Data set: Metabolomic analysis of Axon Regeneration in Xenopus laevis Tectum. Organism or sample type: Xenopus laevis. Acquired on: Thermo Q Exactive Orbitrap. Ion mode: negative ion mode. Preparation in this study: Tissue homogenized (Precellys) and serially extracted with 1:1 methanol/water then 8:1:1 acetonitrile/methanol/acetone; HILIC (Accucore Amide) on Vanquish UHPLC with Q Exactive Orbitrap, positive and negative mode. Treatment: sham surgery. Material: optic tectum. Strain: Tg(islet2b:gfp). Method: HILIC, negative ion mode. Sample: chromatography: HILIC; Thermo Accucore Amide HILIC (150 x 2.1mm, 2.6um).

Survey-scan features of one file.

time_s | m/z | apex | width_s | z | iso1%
139 | 118.004 | 7.8e3 | 48 | - | -
139 | 422.231 | 7.8e3 | 4 | - | -
139 | 195.805 | 7.7e3 | 9 | - | -
139 | 325.185 | 7.6e3 | 4 | - | -
139 | 129.975 | 7.4e3 | 4 | - | -
139 | 161.842 | 7.2e3 | 5 | - | -
139 | 189.931 | 6.6e3 | 5 | - | -
139 | 248.040 | 6.5e3 | 9 | - | -
139 | 180.052 | 6.4e3 | 5 | - | -
139 | 146.938 | 6.3e3 | 9 | - | -
139 | 287.078 | 6.2e3 | 24 | - | -
139 | 166.832 | 6.0e3 | 4 | - | -
139 | 196.947 | 6.0e3 | 4 | - | -
139 | 182.896 | 5.7e3 | 4 | - | -
139 | 197.042 | 5.6e3 | 16 | - | -
139 | 105.018 | 5.1e3 | 4 | - | -
139 | 179.902 | 5.0e3 | 4 | - | -
139 | 199.799 | 4.9e3 | 9 | - | -
139 | 594.323 | 4.7e3 | 14 | - | -
139 | 203.844 | 4.7e3 | 4 | - | -
139 | 172.091 | 4.4e3 | 6 | - | -
139 | 172.020 | 4.3e3 | 14 | - | -
139 | 263.115 | 4.2e3 | 25 | - | -
139 | 201.821 | 4.1e3 | 6 | - | -
139 | 121.003 | 4.0e3 | 26 | - | -
139 | 192.928 | 3.8e3 | 4 | - | -
139 | 253.827 | 3.7e3 | 4 | - | -
139 | 169.873 | 3.6e3 | 4 | - | -
139 | 249.099 | 3.5e3 | 18 | - | -
139 | 265.851 | 3.4e3 | 4 | - | -
139 | 118.930 | 3.3e3 | 28 | - | -
139 | 87.728 | 3.3e3 | 8 | - | -
139 | 117.018 | 3.2e3 | 4 | - | -
139 | 231.071 | 3.2e3 | 9 | - | -
139 | 789.563 | 2.8e3 | 24 | - | -
139 | 87.732 | 2.4e3 | 14 | - | -
139 | 834.509 | 2.4e3 | 12 | - | -
139 | 197.963 | 2.1e3 | 10 | - | -
139 | 264.136 | 2.0e3 | 36 | - | -
139 | 459.177 | 1.9e3 | 42 | - | -
139 | 181.899 | 1.8e3 | 8 | - | -
139 | 131.035 | 1.8e3 | 10 | - | -
139 | 108.934 | 1.3e3 | 15 | - | -
140 | 173.084 | 7.7e3 | 7 | - | -
140 | 301.100 | 2.6e3 | 26 | - | -
140 | 423.208 | 1.8e3 | 26 | - | -
141 | 436.072 | 2.1e3 | 21 | - | -
142 | 224.983 | 1.5e4 | 22 | - | -
142 | 187.861 | 1.4e4 | 13 | - | -
142 | 148.952 | 9.7e3 | 4 | - | -
142 | 208.988 | 6.9e3 | 58 | - | -
142 | 518.075 | 2.4e3 | 28 | - | -
143 | 68.994 | 3.5e4 | 31 | - | -
143 | 194.988 | 1.4e4 | 34 | - | -
143 | 223.798 | 4.7e3 | 13 | - | -
143 | 197.815 | 2.3e3 | 12 | - | -
143 | 366.089 | 1.6e3 | 8 | - | -
144 | 328.128 | 2.2e4 | 37 | - | -
144 | 186.103 | 2.2e4 | 6 | - | -
144 | 144.991 | 1.8e4 | 24 | - | -
144 | 294.982 | 1.1e4 | 82 | - | -
144 | 157.872 | 1.0e4 | 13 | - | -
144 | 298.943 | 8.4e3 | 36 | - | -
144 | 172.091 | 6.2e3 | 6 | - | -
144 | 288.088 | 5.4e3 | 12 | - | -
144 | 156.056 | 4.9e3 | 8 | - | -
144 | 87.734 | 2.3e3 | 12 | - | -
144 | 131.035 | 2.1e3 | 17 | - | -
144 | 452.923 | 1.9e3 | 14 | - | -
144 | 433.236 | 1.8e3 | 9 | - | -
144 | 87.735 | 1.7e3 | 19 | - | -
144 | 209.004 | 1.5e3 | 50 | - | -
144 | 71.520 | 1.5e3 | 14 | - | -
146 | 196.811 | 2.5e4 | 8 | - | -
146 | 135.030 | 5.4e3 | 5 | - | -
146 | 245.947 | 5.0e3 | 22 | - | -
146 | 136.909 | 4.2e3 | 8 | - | -
146 | 224.803 | 3.7e3 | 14 | - | -
146 | 195.804 | 3.3e3 | 15 | - | -
146 | 219.845 | 2.2e3 | 17 | - | -
146 | 159.878 | 1.8e3 | 10 | - | -
146 | 297.153 | 1.7e3 | 15 | - | -
146 | 197.836 | 1.6e3 | 12 | - | -
146 | 269.746 | 1.4e3 | 5 | - | -
146 | 146.891 | 1.4e3 | 9 | - | -
147 | 789.545 | 1.5e3 | 9 | - | -
149 | 230.986 | 1.6e3 | 53 | - | -
150 | 168.989 | 1.2e4 | 95 | - | -
150 | 160.995 | 1.7e3 | 31 | - | -
150 | 87.732 | 1.5e3 | 40 | - | -
153 | 84.950 | 3.0e4 | 5 | - | -
153 | 107.993 | 1.6e4 | 7 | - | -
153 | 181.036 | 1.0e4 | 3 | - | -
153 | 102.956 | 5.6e3 | 8 | - | -
153 | 90.993 | 3.2e3 | 6 | - | -
154 | 180.972 | 2.9e4 | 8 | - | -
154 | 190.928 | 2.5e4 | 9 | - | -
154 | 248.961 | 2.2e4 | 4 | - | -
154 | 200.119 | 2.0e4 | 22 | - | -
154 | 135.970 | 1.9e4 | 6 | - | -
154 | 180.899 | 1.4e4 | 7 | - | -
154 | 316.948 | 9.6e3 | 8 | - | -
154 | 264.935 | 8.1e3 | 5 | - | -
154 | 384.936 | 6.6e3 | 14 | - | -
154 | 197.813 | 6.4e3 | 7 | - | -
154 | 196.947 | 6.3e3 | 17 | - | -
154 | 195.815 | 4.5e3 | 20 | - | -
154 | 288.088 | 3.7e3 | 5 | - | -
154 | 218.008 | 3.0e3 | 26 | - | -
154 | 126.904 | 2.8e3 | 26 | - | -
154 | 312.973 | 2.6e3 | 23 | - | -
154 | 301.769 | 1.8e3 | 6 | - | -
154 | 219.090 | 1.7e3 | 12 | - | -
154 | 181.899 | 1.7e3 | 10 | - | -
154 | 299.772 | 1.7e3 | 8 | - | -
154 | 197.042 | 1.7e3 | 6 | - | -
155 | 68.994 | 2.7e4 | 5 | - | -
156 | 190.054 | 4.6e3 | 9 | - | -
156 | 279.039 | 3.1e3 | 9 | - | -
156 | 160.838 | 2.6e3 | 10 | - | -
156 | 116.927 | 2.5e3 | 7 | - | -
156 | 195.818 | 2.3e3 | 13 | - | -
156 | 128.877 | 2.0e3 | 10 | - | -
156 | 188.933 | 1.9e3 | 6 | - | -
156 | 289.068 | 1.8e3 | 12 | - | -
156 | 789.582 | 1.7e3 | 23 | - | -
156 | 220.006 | 1.4e3 | 8 | - | -
157 | 84.989 | 2.0e4 | 10 | - | -
157 | 186.001 | 1.3e4 | 4 | - | -
157 | 163.985 | 4.0e3 | 8 | - | -
157 | 337.081 | 3.2e3 | 22 | - | -
157 | 87.731 | 1.8e3 | 7 | - | -
158 | 171.007 | 2.5e4 | 5 | - | -
158 | 181.036 | 2.3e4 | 6 | - | -
158 | 196.811 | 2.1e4 | 7 | - | -
158 | 187.860 | 1.8e4 | 7 | - | -
158 | 135.970 | 1.6e4 | 10 | - | -
158 | 164.004 | 1.4e4 | 7 | - | -
158 | 231.932 | 1.2e4 | 8 | - | -
158 | 197.803 | 7.7e3 | 9 | - | -
158 | 172.084 | 5.3e3 | 12 | - | -
158 | 254.080 | 5.0e3 | 12 | - | -
158 | 114.016 | 3.9e3 | 8 | - | -
158 | 261.813 | 2.8e3 | 9 | - | -
158 | 136.027 | 2.2e3 | 8 | - | -
158 | 238.932 | 2.2e3 | 13 | - | -
158 | 252.109 | 2.2e3 | 26 | - | -
158 | 219.845 | 2.0e3 | 9 | - | -
158 | 207.918 | 1.9e3 | 13 | - | -
158 | 297.870 | 1.5e3 | 6 | - | -
158 | 236.081 | 1.5e3 | 12 | - | -
158 | 595.325 | 1.5e3 | 8 | - | -
159 | 128.959 | 2.4e4 | 10 | - | -
159 | 259.816 | 2.2e4 | 8 | - | -
159 | 186.103 | 2.2e4 | 19 | - | -
159 | 139.001 | 2.0e4 | 12 | - | -
159 | 112.982 | 9.5e3 | 19 | - | -
159 | 191.000 | 8.9e3 | 14 | - | -
159 | 174.094 | 7.8e3 | 10 | - | -
159 | 129.975 | 7.4e3 | 9 | - | -
159 | 189.931 | 7.3e3 | 8 | - | -
159 | 156.056 | 5.5e3 | 9 | - | -
159 | 203.018 | 5.2e3 | 13 | - | -
159 | 232.109 | 5.0e3 | 21 | - | -
159 | 138.005 | 4.8e3 | 30 | - | -
159 | 271.006 | 4.2e3 | 8 | - | -
159 | 146.965 | 3.8e3 | 10 | - | -
159 | 232.930 | 2.7e3 | 23 | - | -
159 | 218.992 | 2.6e3 | 12 | - | -
159 | 288.088 | 2.5e3 | 6 | - | -
159 | 174.088 | 1.5e3 | 29 | - | -
159 | 468.897 | 1.5e3 | 9 | - | -
159 | 309.067 | 1.5e3 | 9 | - | -
159 | 210.071 | 1.3e3 | 13 | - | -
162 | 105.018 | 8.8e3 | 4 | - | -
162 | 173.004 | 8.1e3 | 5 | - | -
162 | 231.071 | 3.8e3 | 13 | - | -
162 | 107.985 | 2.1e3 | 8 | - | -
165 | 194.988 | 1.0e4 | 6 | - | -
166 | 166.004 | 1.5e3 | 13 | - | -
167 | 353.076 | 6.6e3 | 12 | - | -
167 | 87.730 | 1.8e3 | 12 | - | -
169 | 187.860 | 2.0e4 | 4 | - | -
169 | 197.813 | 5.9e3 | 14 | - | -
169 | 195.805 | 4.7e3 | 6 | - | -
169 | 380.942 | 3.3e3 | 14 | - | -
169 | 87.731 | 1.8e3 | 19 | - | -
169 | 299.866 | 1.6e3 | 14 | - | -
170 | 286.090 | 2.3e3 | 13 | - | -
171 | 197.802 | 6.4e3 | 6 | - | -
172 | 148.007 | 3.5e4 | 13 | - | -
172 | 171.007 | 3.3e4 | 10 | - | -
172 | 107.993 | 3.1e4 | 6 | - | -
172 | 196.811 | 2.8e4 | 12 | - | -
172 | 187.860 | 2.2e4 | 4 | - | -
172 | 209.833 | 2.1e4 | 23 | - | -
172 | 180.899 | 1.7e4 | 12 | - | -
172 | 218.103 | 1.5e4 | 12 | - | -
172 | 188.897 | 1.2e4 | 12 | - | -
172 | 211.065 | 1.1e4 | 24 | - | -
172 | 173.004 | 9.4e3 | 13 | - | -
172 | 254.080 | 8.0e3 | 10 | - | -
172 | 118.014 | 7.8e3 | 5 | - | -
172 | 383.158 | 7.6e3 | 12 | - | -
172 | 190.894 | 7.2e3 | 7 | - | -
172 | 284.081 | 7.1e3 | 10 | - | -
172 | 130.956 | 6.8e3 | 15 | - | -
172 | 135.004 | 5.9e3 | 6 | - | -
172 | 88.003 | 5.3e3 | 9 | - | -
172 | 253.827 | 5.3e3 | 23 | - | -
172 | 118.930 | 5.1e3 | 10 | - | -
172 | 231.071 | 5.0e3 | 12 | - | -
172 | 302.065 | 4.8e3 | 24 | - | -
172 | 167.931 | 4.6e3 | 18 | - | -
172 | 169.873 | 4.4e3 | 8 | - | -
172 | 92.927 | 4.3e3 | 8 | - | -
172 | 256.077 | 3.7e3 | 16 | - | -
172 | 209.061 | 3.6e3 | 17 | - | -
172 | 272.062 | 3.4e3 | 20 | - | -
172 | 208.826 | 3.3e3 | 17 | - | -
172 | 157.967 | 3.2e3 | 23 | - | -
172 | 211.831 | 3.1e3 | 10 | - | -
172 | 78.918 | 3.1e3 | 6 | - | -
172 | 261.813 | 2.7e3 | 26 | - | -
172 | 81.977 | 2.7e3 | 19 | - | -
172 | 281.099 | 2.6e3 | 13 | - | -
172 | 210.824 | 2.3e3 | 10 | - | -
172 | 182.039 | 2.0e3 | 15 | - | -
172 | 309.067 | 1.7e3 | 12 | - | -
172 | 120.927 | 1.7e3 | 15 | - | -
172 | 194.103 | 1.6e3 | 9 | - | -
172 | 239.763 | 1.6e3 | 10 | - | -
172 | 237.765 | 1.6e3 | 9 | - | -
172 | 113.989 | 1.4e3 | 20 | - | -
173 | 110.999 | 5.8e3 | 21 | - | -
173 | 789.606 | 1.9e3 | 12 | - | -
174 | 186.103 | 2.3e4 | 5 | - | -
174 | 194.988 | 1.3e4 | 28 | - | -
174 | 105.959 | 7.6e3 | 24 | - | -
174 | 118.004 | 7.4e3 | 27 | - | -
174 | 236.096 | 7.2e3 | 12 | - | -
174 | 172.091 | 7.2e3 | 12 | - | -
174 | 162.902 | 5.4e3 | 22 | - | -
174 | 384.936 | 4.2e3 | 7 | - | -
174 | 203.844 | 3.7e3 | 16 | - | -
174 | 182.988 | 3.6e3 | 34 | - | -
174 | 378.945 | 3.3e3 | 6 | - | -
174 | 140.912 | 3.2e3 | 23 | - | -
174 | 115.003 | 2.7e3 | 14 | - | -
174 | 179.840 | 2.7e3 | 22 | - | -
174 | 170.023 | 2.6e3 | 19 | - | -
174 | 224.077 | 2.4e3 | 34 | - | -
174 | 222.811 | 2.4e3 | 19 | - | -
174 | 124.954 | 2.3e3 | 25 | - | -
174 | 174.088 | 2.3e3 | 7 | - | -
174 | 297.869 | 1.9e3 | 31 | - | -
174 | 197.779 | 1.9e3 | 13 | - | -
174 | 130.991 | 1.8e3 | 18 | - | -
174 | 226.824 | 1.8e3 | 16 | - | -
174 | 306.920 | 1.6e3 | 13 | - | -
174 | 345.983 | 1.5e3 | 35 | - | -
176 | 165.000 | 3.6e4 | 26 | - | -
176 | 164.004 | 8.8e3 | 24 | - | -
176 | 189.931 | 8.1e3 | 9 | - | -
176 | 321.103 | 4.7e3 | 15 | - | -
176 | 594.323 | 3.3e3 | 12 | - | -
176 | 142.909 | 2.2e3 | 21 | - | -
176 | 174.864 | 2.1e3 | 18 | - | -
176 | 145.949 | 1.8e3 | 23 | - | -
176 | 423.223 | 1.8e3 | 7 | - | -
176 | 379.109 | 1.4e3 | 8 | - | -
177 | 362.970 | 3.0e3 | 16 | - | -
177 | 131.989 | 2.3e3 | 17 | - | -
177 | 87.732 | 1.8e3 | 25 | - | -
178 | 325.185 | 5.9e3 | 26 | - | -
178 | 311.169 | 4.3e3 | 16 | - | -
178 | 130.957 | 1.5e3 | 29 | - | -
179 | 107.993 | 2.9e4 | 8 | - | -
179 | 336.078 | 2.1e4 | 35 | - | -
179 | 105.018 | 1.7e4 | 4 | - | -
179 | 224.983 | 1.6e4 | 5 | - | -
179 | 84.989 | 1.5e4 | 5 | - | -
179 | 102.956 | 8.2e3 | 7 | - | -
179 | 159.844 | 5.0e3 | 14 | - | -
179 | 297.153 | 2.2e3 | 24 | - | -
179 | 208.837 | 1.8e3 | 9 | - | -
180 | 180.989 | 3.8e3 | 76 | - | -
181 | 144.991 | 1.7e4 | 37 | - | -
181 | 300.097 | 1.3e4 | 22 | - | -
181 | 87.734 | 1.8e3 | 8 | - | -
181 | 299.100 | 1.7e3 | 17 | - | -
181 | 992.558 | 1.4e3 | 9 | - | -
182 | 187.860 | 4.0e4 | 8 | - | -
182 | 190.928 | 3.9e4 | 4 | - | -
182 | 186.103 | 2.9e4 | 6 | - | -
182 | 381.160 | 2.8e4 | 10 | 1 | 24
182 | 189.858 | 2.5e4 | 4 | - | -
182 | 259.816 | 2.3e4 | 12 | - | -
182 | 203.799 | 1.7e4 | 23 | - | -
182 | 170.870 | 1.7e4 | 10 | - | -
182 | 139.001 | 1.6e4 | 12 | - | -
182 | 155.873 | 1.4e4 | 12 | - | -
182 | 391.189 | 1.4e4 | 25 | - | -
182 | 197.803 | 1.3e4 | 19 | - | -
182 | 195.806 | 1.2e4 | 17 | - | -
182 | 161.842 | 1.1e4 | 10 | - | -
182 | 166.832 | 1.1e4 | 10 | - | -
182 | 316.948 | 1.1e4 | 10 | - | -
182 | 197.804 | 1.1e4 | 7 | - | -
182 | 172.867 | 1.0e4 | 12 | - | -
182 | 221.852 | 1.0e4 | 10 | - | -
182 | 153.991 | 9.7e3 | 19 | - | -
182 | 146.938 | 9.7e3 | 12 | - | -
182 | 250.112 | 9.2e3 | 10 | - | -
182 | 418.081 | 9.0e3 | 71 | 1 | 19
182 | 176.817 | 8.3e3 | 12 | - | -
182 | 156.056 | 7.2e3 | 10 | - | -
182 | 384.936 | 7.1e3 | 4 | - | -
182 | 218.817 | 7.0e3 | 6 | - | -
182 | 222.080 | 6.9e3 | 23 | - | -
182 | 220.814 | 6.7e3 | 23 | - | -
182 | 260.141 | 6.7e3 | 10 | - | -
182 | 199.800 | 6.4e3 | 17 | - | -
182 | 345.184 | 6.3e3 | 18 | - | -
182 | 179.902 | 5.7e3 | 13 | - | -
182 | 157.862 | 5.6e3 | 13 | - | -
182 | 157.872 | 5.5e3 | 19 | - | -
182 | 258.819 | 5.5e3 | 12 | - | -
182 | 256.822 | 5.3e3 | 19 | - | -
182 | 277.131 | 4.9e3 | 12 | - | -
182 | 249.099 | 4.7e3 | 28 | - | -
182 | 245.793 | 4.5e3 | 18 | - | -
182 | 136.909 | 4.1e3 | 29 | - | -
182 | 329.132 | 3.7e3 | 6 | - | -
182 | 223.849 | 3.6e3 | 20 | - | -
182 | 159.859 | 3.2e3 | 20 | - | -
182 | 400.910 | 3.2e3 | 16 | - | -
182 | 243.796 | 2.9e3 | 32 | - | -
182 | 171.870 | 2.6e3 | 31 | - | -
182 | 210.071 | 2.3e3 | 9 | - | -
182 | 128.877 | 2.3e3 | 8 | - | -
182 | 315.116 | 2.2e3 | 3 | - | -
182 | 252.109 | 2.2e3 | 25 | - | -
182 | 247.790 | 2.0e3 | 21 | - | -
182 | 248.887 | 2.0e3 | 13 | - | -
184 | 196.811 | 3.6e4 | 5 | - | -
184 | 298.097 | 7.4e3 | 12 | - | -
184 | 270.065 | 5.8e3 | 10 | - | -
184 | 160.838 | 4.2e3 | 9 | - | -
184 | 246.125 | 4.1e3 | 27 | - | -
184 | 288.088 | 4.1e3 | 8 | - | -
184 | 195.817 | 3.5e3 | 17 | - | -
184 | 188.933 | 2.4e3 | 21 | - | -
184 | 159.869 | 2.3e3 | 16 | - | -
184 | 219.090 | 2.1e3 | 21 | - | -
184 | 207.918 | 1.9e3 | 18 | - | -
184 | 197.889 | 1.6e3 | 25 | - | -
184 | 112.989 | 1.4e3 | 12 | - | -
185 | 186.103 | 3.5e4 | 4 | 1 | 11
185 | 214.135 | 3.0e4 | 30 | 1 | 17
185 | 200.119 | 2.9e4 | 13 | - | -
185 | 300.097 | 1.5e4 | 5 | - | -
185 | 172.083 | 9.6e3 | 8 | - | -
185 | 197.812 | 9.4e3 | 27 | - | -
185 | 259.050 | 8.9e3 | 10 | - | -
185 | 177.844 | 4.9e3 | 12 | - | -
185 | 179.980 | 4.8e3 | 5 | - | -
185 | 161.849 | 4.4e3 | 10 | - | -
185 | 172.092 | 4.3e3 | 8 | - | -
185 | 191.855 | 4.0e3 | 10 | - | -
185 | 136.034 | 3.9e3 | 9 | - | -
185 | 392.193 | 3.9e3 | 12 | - | -
185 | 293.090 | 3.5e3 | 16 | - | -
185 | 164.899 | 3.4e3 | 12 | - | -
185 | 263.115 | 3.4e3 | 10 | - | -
185 | 368.084 | 3.3e3 | 12 | - | -
185 | 195.050 | 3.2e3 | 8 | - | -
185 | 135.019 | 3.1e3 | 26 | - | -
185 | 118.991 | 3.0e3 | 12 | - | -
185 | 165.836 | 2.5e3 | 7 | - | -
185 | 408.180 | 2.4e3 | 8 | - | -
185 | 236.081 | 2.3e3 | 12 | - | -
185 | 145.941 | 2.3e3 | 10 | - | -
185 | 332.123 | 2.3e3 | 10 | - | -
185 | 423.208 | 2.2e3 | 19 | - | -
185 | 117.020 | 2.0e3 | 48 | - | -
185 | 238.093 | 1.9e3 | 35 | - | -
185 | 150.002 | 1.5e3 | 21 | - | -
187 | 137.008 | 1.9e4 | 6 | - | -
187 | 189.931 | 1.0e4 | 12 | - | -
187 | 197.031 | 1.0e4 | 6 | - | -
187 | 172.084 | 9.8e3 | 17 | - | -
187 | 172.091 | 9.7e3 | 13 | - | -
187 | 197.813 | 9.7e3 | 10 | - | -
187 | 208.987 | 7.6e3 | 6 | - | -
187 | 125.899 | 6.0e3 | 7 | - | -
187 | 195.816 | 5.3e3 | 8 | - | -
187 | 199.809 | 4.7e3 | 24 | - | -
187 | 179.841 | 4.6e3 | 19 | - | -
187 | 332.922 | 4.6e3 | 10 | - | -
